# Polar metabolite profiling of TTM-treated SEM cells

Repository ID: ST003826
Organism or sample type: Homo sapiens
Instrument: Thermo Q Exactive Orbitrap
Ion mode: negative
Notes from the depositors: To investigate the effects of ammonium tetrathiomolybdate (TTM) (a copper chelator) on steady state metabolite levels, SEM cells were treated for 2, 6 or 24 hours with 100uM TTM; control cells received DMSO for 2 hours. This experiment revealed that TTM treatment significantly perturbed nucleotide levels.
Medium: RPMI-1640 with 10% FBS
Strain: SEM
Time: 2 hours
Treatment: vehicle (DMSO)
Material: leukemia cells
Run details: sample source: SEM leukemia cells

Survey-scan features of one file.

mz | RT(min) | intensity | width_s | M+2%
845.577 | 1.47 | 6.3e5 | 20 | -
746.513 | 1.47 | 6.2e5 | 18 | -
806.557 | 1.47 | 4.0e5 | 31 | -
893.576 | 1.47 | 3.5e5 | 22 | -
533.310 | 1.47 | 3.2e5 | 10 | -
726.545 | 1.47 | 2.2e5 | 16 | -
742.541 | 1.49 | 1.5e6 | 50 | -
766.543 | 1.49 | 1.4e6 | 35 | -
281.248 | 1.49 | 1.3e6 | 23 | -
722.515 | 1.49 | 1.0e6 | 28 | -
298.942 | 1.49 | 5.6e5 | 11 | -
842.558 | 1.49 | 5.6e5 | 30 | -
265.148 | 1.49 | 5.4e5 | 10 | -
313.238 | 1.49 | 5.0e5 | 13 | -
724.529 | 1.49 | 5.0e5 | 31 | -
253.217 | 1.49 | 3.9e5 | 28 | -
874.619 | 1.49 | 3.6e5 | 10 | -
804.577 | 1.49 | 3.4e5 | 38 | -
753.566 | 1.49 | 3.2e5 | 13 | -
840.543 | 1.49 | 2.1e5 | 10 | -
818.557 | 1.51 | 2.5e6 | 31 | -
297.152 | 1.51 | 2.0e6 | 15 | -
522.920 | 1.51 | 1.4e6 | 25 | -
870.589 | 1.51 | 9.4e5 | 38 | -
305.018 | 1.51 | 6.9e5 | 17 | -
894.587 | 1.51 | 5.6e5 | 15 | -
802.563 | 1.51 | 5.5e5 | 18 | -
388.155 | 1.51 | 4.4e5 | 22 | -
816.541 | 1.51 | 3.4e5 | 21 | -
214.000 | 1.51 | 2.8e5 | 20 | -
279.163 | 1.51 | 2.5e5 | 8 | -
150.014 | 1.51 | 2.4e5 | 18 | -
792.542 | 1.53 | 3.3e6 | 35 | -
763.564 | 1.53 | 2.2e6 | 43 | -
180.012 | 1.53 | 1.9e6 | 22 | -
260.992 | 1.53 | 1.4e6 | 20 | -
844.575 | 1.53 | 1.1e6 | 22 | -
185.968 | 1.53 | 8.7e5 | 23 | -
312.171 | 1.53 | 8.2e5 | 14 | -
168.966 | 1.53 | 7.9e5 | 15 | -
